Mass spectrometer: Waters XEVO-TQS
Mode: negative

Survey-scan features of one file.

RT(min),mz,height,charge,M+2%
10.12,479.683,2.5e6,-,-
10.12,151.405,2.4e6,-,-
10.12,223.557,1.7e6,-,-
10.12,146.731,1.7e6,-,-
10.12,76.497,1.6e6,-,-
10.12,281.109,1.5e6,-,-
10.12,266.961,1.5e6,-,-
10.12,253.069,1.4e6,-,-
10.16,479.555,1.8e6,-,-
10.16,158.703,1.7e6,-,-
10.16,146.859,1.7e6,-,-
10.16,77.009,1.3e6,-,-
10.16,126.180,1.1e6,-,-
10.21,281.365,1.7e6,-,-
10.21,212.609,1.6e6,-,-
10.21,179.639,1.4e6,-,-
10.25,180.215,2.6e6,-,-
10.25,77.137,2.4e6,-,-
10.25,313.118,1.8e6,-,-
10.30,118.945,3.1e6,-,-
10.30,269.138,2.9e6,-,-
10.30,281.237,2.7e6,-,-
10.30,326.690,2.3e6,-,-
10.30,341.221,1.8e6,-,-
10.30,268.690,1.8e6,-,-
10.30,116.320,1.7e6,-,-
10.30,451.710,1.7e6,-,-
10.30,576.468,1.5e6,-,-
10.34,76.817,2.4e6,-,-
10.34,312.606,2.0e6,-,-
10.34,280.789,1.7e6,-,-
10.34,340.773,1.7e6,-,-
10.34,77.073,1.5e6,-,-
10.38,268.818,2.7e6,-,-
10.38,227.270,2.6e6,-,-
10.38,313.310,1.6e6,-,-
10.43,118.817,2.9e6,-,-
10.43,298.138,2.1e6,-,-
10.43,298.010,1.9e6,-,-
10.43,256.655,1.9e6,-,-
10.43,268.882,1.8e6,-,-
10.43,281.301,1.5e6,-,-
10.43,159.024,1.3e6,-,-
10.47,203.582,2.3e6,-,-
10.47,280.853,2.1e6,-,-
10.47,227.206,2.0e6,-,-
10.47,223.941,1.4e6,-,-
10.47,76.561,1.4e6,-,-
10.51,327.266,3.2e6,-,-
10.51,267.218,2.7e6,-,-
10.51,179.895,2.6e6,-,-
10.51,180.279,2.4e6,-,-
10.51,298.202,2.2e6,-,-
10.51,269.074,2.1e6,-,-
10.51,421.816,2.0e6,-,-
10.51,146.603,1.8e6,-,-
10.56,265.169,2.7e6,-,-
10.56,212.737,2.2e6,-,-
10.56,76.881,1.9e6,-,-
10.56,285.207,1.8e6,-,-
10.60,326.561,3.6e6,-,-
10.60,119.073,2.7e6,-,-
10.60,480.131,2.3e6,-,-
10.60,252.941,2.1e6,-,-
10.60,340.837,2.0e6,-,-
10.60,146.987,1.7e6,-,-
10.60,479.747,1.6e6,-,-
10.60,452.094,1.5e6,-,-
10.65,281.109,3.3e6,-,-
10.65,160.752,2.5e6,-,-
10.65,452.286,1.7e6,-,-
10.65,266.705,1.5e6,-,-
10.69,227.142,2.5e6,-,-
10.69,146.795,2.1e6,-,-
10.69,269.330,2.0e6,-,-
10.69,282.518,1.9e6,-,-
10.69,264.913,1.8e6,-,-
10.69,632.220,1.7e6,-,-
10.69,252.877,1.5e6,-,-
10.73,452.222,3.4e6,-,-
10.73,298.138,2.7e6,-,-
10.73,240.906,2.5e6,-,-
10.73,284.694,2.5e6,-,-
10.73,227.334,2.2e6,-,-
10.73,147.115,2.1e6,-,-
10.73,227.078,2.0e6,-,-
10.73,256.718,1.7e6,-,-
10.73,146.667,1.6e6,-,-
10.78,451.006,5.4e6,-,-
10.78,340.389,4.3e6,-,-
10.78,326.626,2.9e6,-,-
10.78,281.430,2.6e6,-,-
10.78,340.709,2.5e6,-,-
10.78,265.105,2.3e6,-,-
10.78,340.965,2.3e6,-,-
10.78,253.133,1.9e6,-,-
10.78,422.328,1.8e6,-,-
10.78,227.014,1.8e6,-,-
10.78,312.670,1.7e6,-,-
10.78,327.458,1.6e6,-,-
10.78,340.901,1.5e6,-,-
10.82,311.902,4.6e6,-,-
10.82,451.454,4.1e6,-,-
10.82,327.010,3.0e6,-,-
10.82,76.945,2.3e6,-,-
10.82,205.823,1.8e6,-,-
10.87,298.074,3.2e6,-,-
10.87,266.897,2.7e6,-,-
10.87,269.266,2.5e6,-,-
10.87,179.703,2.3e6,-,-
10.87,264.721,2.2e6,-,-
10.87,452.414,2.2e6,-,-
10.87,267.089,2.0e6,-,-
10.87,297.690,1.8e6,-,-
10.91,326.177,5.9e6,-,-
10.91,326.498,3.4e6,-,-
10.91,269.202,2.9e6,-,-
10.91,420.855,2.5e6,-,-
10.91,268.690,2.1e6,-,-
10.91,284.950,1.9e6,-,-
10.95,450.878,5.1e6,-,-
10.95,178.422,3.6e6,-,-
10.95,150.445,2.9e6,-,-
10.95,280.789,2.1e6,-,-
11.00,340.325,3.4e6,-,-
11.00,281.173,2.2e6,-,-
11.00,118.625,1.7e6,-,-
11.04,180.151,2.8e6,-,-
11.04,280.981,2.7e6,-,-
11.04,269.010,2.3e6,-,-
11.04,266.641,1.8e6,-,-
11.04,451.838,1.8e6,-,-
11.04,297.882,1.7e6,-,-
11.04,179.575,1.6e6,-,-
11.09,180.215,2.3e6,-,-
11.09,252.813,2.0e6,-,-
11.09,420.727,1.8e6,-,-
11.09,214.786,1.5e6,-,-
11.13,477.635,3.0e6,-,-
11.13,241.098,2.9e6,-,-
11.13,312.798,2.8e6,-,-
11.13,327.394,2.7e6,-,-
11.13,338.468,2.6e6,-,-
11.13,267.025,1.8e6,-,-
11.17,297.626,3.8e6,-,-
11.17,420.791,2.1e6,-,-
11.17,266.769,2.1e6,-,-
11.17,313.310,2.1e6,-,-
11.17,265.169,1.9e6,-,-
11.17,285.335,1.9e6,-,-
11.17,203.518,1.4e6,-,-
11.22,312.030,6.3e6,-,-
11.22,126.180,3.3e6,-,-
11.22,146.923,3.0e6,-,-
11.22,179.831,2.9e6,-,-
11.22,452.158,2.2e6,-,-
11.22,310.429,1.9e6,-,-
11.22,156.975,1.8e6,-,-
11.26,340.453,3.4e6,-,-
11.26,281.237,2.6e6,-,-
11.26,140.521,2.3e6,-,-
11.26,203.710,1.7e6,-,-
11.26,284.822,1.6e6,-,-
11.31,326.305,7.4e6,-,-
11.31,312.350,4.1e6,-,-
11.31,327.138,3.9e6,-,-
11.31,478.915,3.5e6,-,-
11.31,223.941,2.5e6,-,-
11.31,212.673,2.2e6,-,-
11.31,227.014,2.2e6,-,-
11.31,341.029,2.2e6,-,-
11.31,312.542,2.1e6,-,-
11.31,147.115,1.8e6,-,-
11.35,326.690,2.6e6,-,-
11.35,267.154,2.4e6,-,-
11.35,280.661,2.1e6,-,-
11.35,76.561,1.5e6,-,-
11.35,76.817,1.5e6,-,-
11.35,210.048,1.4e6,-,-
11.39,296.538,4.6e6,-,-
11.39,61.515,4.1e6,-,-
11.39,313.182,2.8e6,-,-
11.39,209.728,2.0e6,-,-
11.39,340.965,1.9e6,-,-
11.39,298.330,1.7e6,-,-
11.44,256.526,5.0e6,-,-
11.44,179.959,3.5e6,-,-
11.44,285.015,2.3e6,-,-
11.44,123.363,2.2e6,-,-
11.44,226.886,2.1e6,-,-
11.48,325.601,7.2e6,-,-
11.48,451.390,5.7e6,-,-
11.48,449.597,3.5e6,-,-
11.48,281.301,2.6e6,-,-
11.48,452.286,1.9e6,-,-
11.48,632.348,1.9e6,-,-
11.48,205.823,1.7e6,-,-
11.48,135.847,1.5e6,-,-
11.52,297.050,8.9e6,-,-
11.52,311.646,6.3e6,-,-
